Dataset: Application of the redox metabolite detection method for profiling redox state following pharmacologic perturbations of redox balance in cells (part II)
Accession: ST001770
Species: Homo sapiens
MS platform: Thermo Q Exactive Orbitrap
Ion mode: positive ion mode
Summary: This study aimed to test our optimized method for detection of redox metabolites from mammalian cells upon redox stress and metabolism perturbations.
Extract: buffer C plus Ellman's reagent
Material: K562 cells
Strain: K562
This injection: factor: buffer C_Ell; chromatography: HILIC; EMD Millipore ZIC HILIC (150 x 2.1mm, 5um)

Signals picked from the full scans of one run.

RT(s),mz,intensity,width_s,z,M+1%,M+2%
866,715.059,1.2e5,13,-,-,-
866,333.024,7.8e4,22,-,-,-
866,122.096,7.4e4,204,-,-,-
866,393.041,6.6e4,17,-,-,-
866,123.117,6.2e4,11,-,-,-
866,513.153,6.0e4,11,-,-,-
866,253.058,5.2e4,17,-,-,-
868,240.142,1.2e5,267,-,-,-
868,827.920,1.1e5,9,-,-,-
868,523.997,9.8e4,37,-,-,-
868,169.133,8.3e4,271,-,-,-
868,383.217,6.4e4,37,-,-,-
868,247.165,4.8e4,37,-,-,-
870,252.163,1.7e5,24,2,25,-
870,714.975,8.4e4,9,-,-,-
870,341.003,7.5e4,107,-,-,-
870,282.221,6.0e4,24,-,-,-
872,537.166,8.2e4,278,-,-,-
872,538.163,5.8e4,230,-,-,-
872,219.195,5.7e4,46,-,-,-
874,200.184,5.3e4,66,-,-,-
874,177.113,4.9e4,96,-,-,-
874,147.076,4.8e4,99,-,-,-
877,714.893,1.8e5,13,-,-,-
877,621.693,7.1e4,9,-,-,-
877,372.065,6.9e4,116,-,-,-
877,250.188,5.9e4,13,-,-,-
879,828.256,1.1e5,20,-,-,-
879,659.671,9.8e4,11,-,-,-
879,714.475,9.1e4,31,3,137,-
879,828.088,6.1e4,13,-,-,-
879,448.363,5.8e4,101,-,-,-
879,464.373,5.6e4,9,-,-,-
881,383.399,1.2e5,127,-,-,-
881,237.196,1.1e5,515,-,-,-
881,138.102,6.6e4,269,-,-,-
881,167.107,5.6e4,44,-,-,-
883,139.018,6.9e4,48,-,-,-
883,98.984,6.4e4,260,-,-,-
883,285.200,6.0e4,234,-,-,-
883,132.077,4.9e4,35,-,-,-
888,82.014,6.8e4,263,-,-,-
888,125.090,5.4e4,186,-,-,-
890,714.643,1.5e5,20,-,-,-
890,362.985,6.9e4,81,-,-,-
890,710.364,6.8e4,18,-,-,-
890,257.153,5.5e4,85,-,-,-
898,142.948,3.8e5,250,-,-,-
898,130.050,2.9e5,282,-,-,-
898,177.957,7.1e4,177,-,-,-
903,714.894,9.2e4,18,-,-,-
905,220.925,5.4e4,83,-,-,-
905,212.084,5.1e4,13,-,-,-
907,714.809,1.0e5,9,-,-,-
907,266.966,8.5e4,112,-,-,-
907,198.905,8.0e4,206,-,-,-
907,828.087,6.2e4,22,-,-,-
909,262.906,1.0e5,94,-,-,-
912,421.335,8.6e4,225,-,-,-
912,203.006,8.0e4,175,-,-,-
912,176.924,5.6e4,48,-,-,-
912,376.891,5.4e4,46,-,-,-
912,709.646,5.1e4,28,-,-,-
914,218.984,1.1e5,188,-,-,-
914,779.423,5.3e4,9,-,-,-
914,195.088,4.9e4,81,-,-,-
916,136.931,5.1e4,123,-,-,-
918,128.953,4.4e5,68,-,-,-
918,828.255,9.6e4,13,-,-,-
918,128.071,5.3e4,206,-,-,-
923,217.950,1.0e5,184,-,-,-
923,261.242,4.9e4,212,-,-,-
925,714.559,7.8e4,9,-,-,-
925,239.932,5.6e4,173,-,-,-
925,96.957,4.9e4,245,-,-,-
931,154.044,2.5e5,506,-,-,-
931,290.268,5.3e4,85,-,-,-
931,198.124,5.3e4,232,-,-,-
931,131.162,5.0e4,88,-,-,-
931,201.972,4.8e4,155,-,-,-
934,284.196,3.6e5,254,-,-,-
934,241.154,1.2e5,276,-,-,-
934,151.096,9.4e4,265,-,-,-
934,428.275,7.6e4,81,-,-,-
934,220.133,7.0e4,263,-,-,-
934,238.898,5.6e4,184,-,-,-
934,212.084,5.3e4,20,-,-,-
936,340.267,2.0e5,265,-,-,-
936,621.318,1.5e5,24,-,-,-
936,714.725,8.6e4,9,-,-,-
936,621.568,8.2e4,11,-,-,-
938,152.047,7.6e5,521,-,-,-
938,144.065,9.3e4,269,-,-,-
938,430.000,7.5e4,20,-,-,-
940,710.506,7.8e4,22,-,-,-
940,714.642,7.0e4,15,-,-,-
940,391.284,6.9e4,180,-,-,-
940,154.086,5.8e4,258,-,-,-
942,367.182,1.0e5,74,-,-,-
942,313.175,8.4e4,263,-,-,-
942,177.039,7.6e4,269,-,-,-
951,139.018,7.7e4,127,-,-,-
951,621.568,6.1e4,31,-,-,-
951,367.005,5.9e4,39,-,-,-
951,828.255,5.6e4,20,-,-,-
951,291.639,5.5e4,11,-,-,-
951,164.067,5.2e4,241,-,-,-
951,714.808,5.1e4,11,-,-,-
953,158.096,9.7e4,280,-,-,-
953,304.248,7.9e4,284,-,-,-
953,166.107,5.6e4,254,-,-,-
958,710.362,7.2e4,42,-,-,-
958,212.084,4.9e4,18,-,-,-
960,710.220,1.0e5,31,-,-,-
960,621.192,7.8e4,20,-,-,-
964,358.233,5.1e4,243,-,-,-
973,123.040,1.5e5,263,-,-,-
977,270.148,5.7e4,42,-,-,-
980,128.953,4.4e5,50,-,-,-
982,352.259,5.2e4,33,-,-,-
982,174.128,5.2e4,169,-,-,-
984,191.164,1.2e5,267,-,-,-
999,376.891,5.8e4,180,-,-,-
999,621.567,4.8e4,11,-,-,-
1001,274.944,7.0e4,197,-,-,-
1004,282.221,5.4e4,125,-,-,-
1004,567.633,4.9e4,20,-,-,-
1006,159.168,6.9e4,79,-,-,-
1015,221.017,5.5e4,226,-,-,-
1017,158.165,6.4e5,129,-,-,-
1017,567.132,9.0e4,74,-,-,-
1017,212.084,5.2e4,18,-,-,-
1019,621.192,6.4e4,13,-,-,-
1019,177.091,5.2e4,228,-,-,-
1019,684.201,4.9e4,55,1,68,-
1021,233.967,6.5e4,204,-,-,-
1021,374.903,6.4e4,153,-,-,-
1021,152.128,5.5e4,256,-,-,-
1026,621.318,7.0e4,20,-,-,-
1026,174.001,5.3e4,123,-,-,-
1028,709.790,9.6e4,18,-,-,-
1034,219.971,5.4e4,136,-,-,-
1039,198.001,1.5e5,206,-,-,-
1039,273.960,7.4e4,184,-,-,-
1039,257.967,5.9e4,140,-,-,-
1041,621.443,7.4e4,28,-,-,-
1041,621.568,6.1e4,13,-,-,-
1043,179.990,6.0e4,247,-,-,-
1045,199.990,5.7e4,204,-,-,-
1047,709.790,7.1e4,31,-,-,-
1047,621.192,6.7e4,11,-,-,-
1050,139.018,5.8e4,9,-,-,-
1052,400.243,5.8e4,147,-,-,-
1054,291.639,5.2e4,101,-,-,-
1056,458.689,9.1e4,74,-,-,-
1056,297.959,7.7e4,212,-,-,-
1056,621.191,6.1e4,13,-,-,-
1058,143.039,3.9e5,234,-,-,-
1058,197.017,1.1e5,208,-,-,-
1058,184.181,9.0e4,267,-,-,-
1058,150.112,8.1e4,271,-,-,-
1058,621.317,5.7e4,20,-,-,-
1058,174.992,5.3e4,256,-,-,-
1058,212.087,4.9e4,11,-,-,-
1063,174.947,5.1e4,142,-,-,-
1067,215.973,5.6e4,142,-,-,-
1069,710.220,7.6e4,35,-,-,-
1074,214.099,7.8e4,256,-,-,-
1074,257.153,4.9e4,72,-,-,-
1076,120.023,9.2e4,127,-,-,-
1078,102.013,8.0e4,210,-,-,-
1078,710.363,6.2e4,11,-,-,-
1080,119.085,1.3e5,88,-,-,-
1080,180.003,5.0e4,134,-,-,-
1082,219.983,1.0e5,147,-,-,-
1082,372.065,5.9e4,140,-,-,-
1085,621.317,5.4e4,42,-,-,-
1087,362.897,7.0e4,101,-,-,-
1087,214.939,5.6e4,125,-,-,-
1087,212.084,5.1e4,48,-,-,-
1089,296.925,1.4e5,210,-,-,-
1089,165.087,7.1e4,42,-,-,-
1089,196.967,6.0e4,127,-,-,-
1091,159.149,6.5e4,144,-,-,-
1093,119.090,1.4e5,524,-,-,-
1093,178.969,5.4e4,88,-,-,-
1093,195.088,5.1e4,166,-,-,-
1098,139.112,5.2e4,258,-,-,-
1100,710.077,9.0e4,44,-,-,-
1100,210.196,8.7e4,267,-,-,-
1100,141.091,5.2e4,263,-,-,-
1100,367.295,4.9e4,15,-,-,-
1102,119.039,7.9e4,127,-,-,-
1104,218.948,1.8e5,114,-,-,-
1104,200.950,6.6e4,81,-,-,-
1107,181.939,1.0e5,24,1,23,47
1107,143.107,6.2e4,252,-,-,-
1109,220.937,5.4e4,103,-,-,-
1111,162.929,1.4e5,250,-,-,-
1111,136.950,9.9e4,232,-,-,-
1111,144.927,6.4e4,90,-,-,-
1111,280.911,5.7e4,11,-,-,-
1111,284.920,5.6e4,42,-,-,-
1113,140.971,4.0e5,61,-,-,-
1113,164.930,3.1e5,57,-,-,-
1113,180.964,2.8e5,43,-,-,-
1113,202.921,2.8e5,46,-,-,-
1113,268.893,1.8e5,13,-,-,-
1113,199.169,1.2e5,278,-,-,-
1113,186.944,1.1e5,57,-,-,-
1113,226.936,8.3e4,15,-,-,-
1113,306.902,6.7e4,15,-,-,-
1113,169.122,5.6e4,256,-,-,-
1113,240.930,5.3e4,28,-,-,-
1115,226.904,2.3e5,13,-,-,-
1115,484.895,2.2e5,13,-,-,-
1115,186.912,2.1e5,20,-,-,-
1115,286.928,1.7e5,24,-,-,-
1115,308.885,1.7e5,11,-,-,-
1115,266.896,1.5e5,13,-,-,-
1115,374.857,1.3e5,11,-,-,-
1115,206.943,1.2e5,20,-,-,-
1115,147.168,1.2e5,142,-,-,-
1115,157.133,1.2e5,217,-,-,-
1115,414.849,1.1e5,11,-,-,-
1115,292.908,8.5e4,13,-,-,-
1117,484.843,1.4e5,15,-,-,-
1117,378.879,1.3e5,26,-,-,-
1117,89.107,1.0e5,68,-,-,-
1117,418.871,9.9e4,22,-,-,-
1117,312.907,9.4e4,24,-,-,-
1117,352.899,9.1e4,11,-,-,-
1117,444.850,8.8e4,13,-,-,-
1117,332.868,8.1e4,13,-,-,-
1117,546.794,7.0e4,17,-,-,-
1117,480.821,7.0e4,9,-,-,-
1117,482.822,6.7e4,9,-,-,-
1117,652.756,6.7e4,9,-,-,-
1117,358.879,5.9e4,9,-,-,-
1117,250.050,5.6e4,13,-,-,-
1117,550.815,5.4e4,9,-,-,-
1117,586.785,5.1e4,9,-,-,-
1120,129.139,1.7e5,301,-,-,-
1120,195.101,1.1e5,278,-,-,-
1120,126.055,9.7e4,271,-,-,-
1120,590.808,7.7e4,9,-,-,-
1120,498.830,7.6e4,13,-,-,-
1120,584.798,6.9e4,9,-,-,-
1120,125.036,4.8e4,258,-,-,-
1124,314.146,4.9e4,70,-,-,-
1126,217.104,9.3e4,11,-,-,-
1126,140.068,8.4e4,11,-,-,-
1128,128.946,4.0e5,9,-,-,-
1128,256.058,1.5e5,11,-,-,-
1128,128.937,1.4e5,9,-,-,-
1128,325.143,1.3e5,521,-,-,-
1128,317.191,9.0e4,13,-,-,-
1128,378.904,8.3e4,20,-,-,-
1130,212.032,9.6e5,34,-,-,-
1130,166.975,3.8e5,39,-,-,-
1130,128.913,2.3e5,6,-,-,-
1130,948.764,1.5e5,26,-,-,-
1130,795.737,1.3e5,11,-,-,-
1130,899.728,9.1e4,9,-,-,-
1133,234.928,4.1e5,11,-,-,-
1133,128.992,3.6e5,13,-,-,-
1133,128.754,9.2e4,15,-,-,-
1133,235.014,8.9e4,15,-,-,-
1135,466.855,1.0e6,17,-,-,-
1135,212.936,8.2e5,23,-,-,-
1135,413.859,8.1e5,19,-,-,-
1135,623.828,8.0e5,19,-,-,-
1135,128.960,7.0e5,23,-,-,-
1135,398.884,6.0e5,21,-,-,-
1135,477.846,6.0e5,21,-,-,-
1135,413.873,5.9e5,19,-,-,-
1135,316.187,5.6e5,41,-,-,-
1135,800.810,5.5e5,21,-,-,-
1135,848.719,4.8e5,21,-,-,-
1135,234.905,4.8e5,26,-,-,-
1135,870.700,4.7e5,21,-,-,-
1135,751.774,4.2e5,19,-,-,-
1135,694.846,3.8e5,19,-,-,-
1135,875.774,3.8e5,21,-,-,-
1135,711.755,3.0e5,23,-,-,-
1135,371.881,2.8e5,13,-,-,-
1135,908.746,2.1e5,9,-,-,-
1135,464.856,2.0e5,23,-,-,-
1135,447.347,1.9e5,21,-,-,-
1135,128.942,1.9e5,11,-,-,-
1135,102.974,1.8e5,21,-,-,-
1135,475.872,1.7e5,9,-,-,-
1135,758.819,1.5e5,15,-,-,-
1135,526.831,1.5e5,15,-,-,-
1135,803.284,1.0e5,13,-,-,-
1135,84.964,9.9e4,21,-,-,-
1137,760.792,1.0e6,21,-,-,-
1137,539.847,9.7e5,17,-,-,-
1137,634.819,9.4e5,17,-,-,-
1137,906.775,8.9e5,17,-,-,-
1137,665.819,8.6e5,19,-,-,-
1137,466.841,8.5e5,13,-,-,-
1137,612.837,7.5e5,19,-,-,-
1137,928.757,7.5e5,19,-,-,-
1137,603.819,7.2e5,19,-,-,-
1137,802.783,7.2e5,13,-,-,-
1137,561.828,7.1e5,21,-,-,-
1137,718.801,7.0e5,17,-,-,-
1137,685.828,7.0e5,17,-,-,-
1137,528.855,6.6e5,19,-,-,-
1137,601.846,6.5e5,19,-,-,-
1137,729.792,6.4e5,17,-,-,-
1137,605.792,6.3e5,19,-,-,-
1137,780.801,6.3e5,19,-,-,-
1137,687.801,6.3e5,17,-,-,-
1137,645.810,5.9e5,17,-,-,-
1137,771.783,5.8e5,15,-,-,-
1137,791.792,5.2e5,21,-,-,-
1137,583.809,5.1e5,21,-,-,-
1137,813.774,5.1e5,15,-,-,-
1137,667.792,5.1e5,23,-,-,-
1137,954.683,4.9e5,17,-,-,-
1137,886.764,4.9e5,13,-,-,-
1137,950.738,4.7e5,21,-,-,-
1137,833.783,4.6e5,19,-,-,-
1137,811.801,4.4e5,19,-,-,-
1137,740.784,4.4e5,19,-,-,-
1137,932.702,4.1e5,15,-,-,-
1137,824.765,3.9e5,19,-,-,-
1137,674.837,3.8e5,11,-,-,-
1137,855.764,3.7e5,26,-,-,-
1137,917.765,3.5e5,11,-,-,-
1137,853.791,3.5e5,13,-,-,-
1137,910.720,3.5e5,15,-,-,-
1137,762.763,3.3e5,15,-,-,-
1137,835.756,3.2e5,23,-,-,-
1137,897.756,3.2e5,17,-,-,-
1137,939.746,2.9e5,9,-,-,-
1137,444.873,2.7e5,17,-,-,-
1137,773.755,2.7e5,9,-,-,-
1137,252.025,2.6e5,30,-,-,-
1137,572.819,2.5e5,13,-,-,-
1137,170.950,2.4e5,23,-,-,-
1137,888.738,2.2e5,19,-,-,-
1137,822.740,2.2e5,13,-,-,-
1137,739.312,1.7e5,15,-,-,-
1137,582.272,1.7e5,56,-,-,-
1137,500.329,1.6e5,11,-,-,-
1137,256.058,1.6e5,24,-,-,-
1137,70.754,1.6e5,13,-,-,-
1137,784.743,1.5e5,9,-,-,-
1137,467.343,1.4e5,13,-,-,-
1137,142.967,1.2e5,15,-,-,-
1137,73.195,1.2e5,19,-,-,-
1137,77.642,1.1e5,9,-,-,-
1137,70.753,1.0e5,19,-,-,-
1137,80.084,7.2e4,13,-,-,-
1137,77.640,5.8e4,11,-,-,-
1138,307.895,1.4e5,13,-,-,-
1139,581.837,1.0e6,19,-,-,-
1139,497.855,9.4e5,17,-,-,-
1139,844.773,8.8e5,13,-,-,-
1139,360.877,8.2e5,13,-,-,-
1139,643.837,7.9e5,17,-,-,-
1139,550.837,7.6e5,17,-,-,-
1139,519.839,7.5e5,21,-,-,-
1139,696.819,7.0e5,17,-,-,-
1139,707.810,6.0e5,17,-,-,-
1139,727.819,5.5e5,19,-,-,-
1139,749.801,5.4e5,21,-,-,-
1139,234.929,5.4e5,11,-,-,-
1139,866.759,5.3e5,15,-,-,-
1139,656.801,4.9e5,17,-,-,-
1139,884.792,4.6e5,19,-,-,-
1139,358.917,4.3e5,21,-,-,-
1139,864.783,4.2e5,19,-,-,-
1139,709.783,4.1e5,19,-,-,-
1139,128.915,3.9e5,23,-,-,-
1139,625.786,3.8e5,13,-,-,-
1139,590.855,3.4e5,17,-,-,-
1139,517.864,3.4e5,19,-,-,-
1139,968.774,3.3e5,19,-,-,-
1139,769.810,3.3e5,19,-,-,-
1139,990.756,2.9e5,17,-,-,-
1139,274.935,2.7e5,26,-,-,-
1139,846.745,2.7e5,9,-,-,-
1139,877.747,2.5e5,11,-,-,-
1139,837.725,2.5e5,9,-,-,-
1139,582.338,2.3e5,13,-,-,-
1139,815.747,2.2e5,19,-,-,-
1139,542.320,1.9e5,13,-,-,-
1139,157.083,1.6e5,28,-,-,-
1139,602.347,1.5e5,15,-,-,-
1139,890.707,1.4e5,21,-,-,-
1139,761.293,1.4e5,9,-,-,-
1139,73.196,1.3e5,19,-,-,-
1139,959.755,1.3e5,23,-,-,-
1139,292.920,1.1e5,9,-,-,-
1139,75.200,1.1e5,13,-,-,-
1139,274.789,1.0e5,15,-,-,-
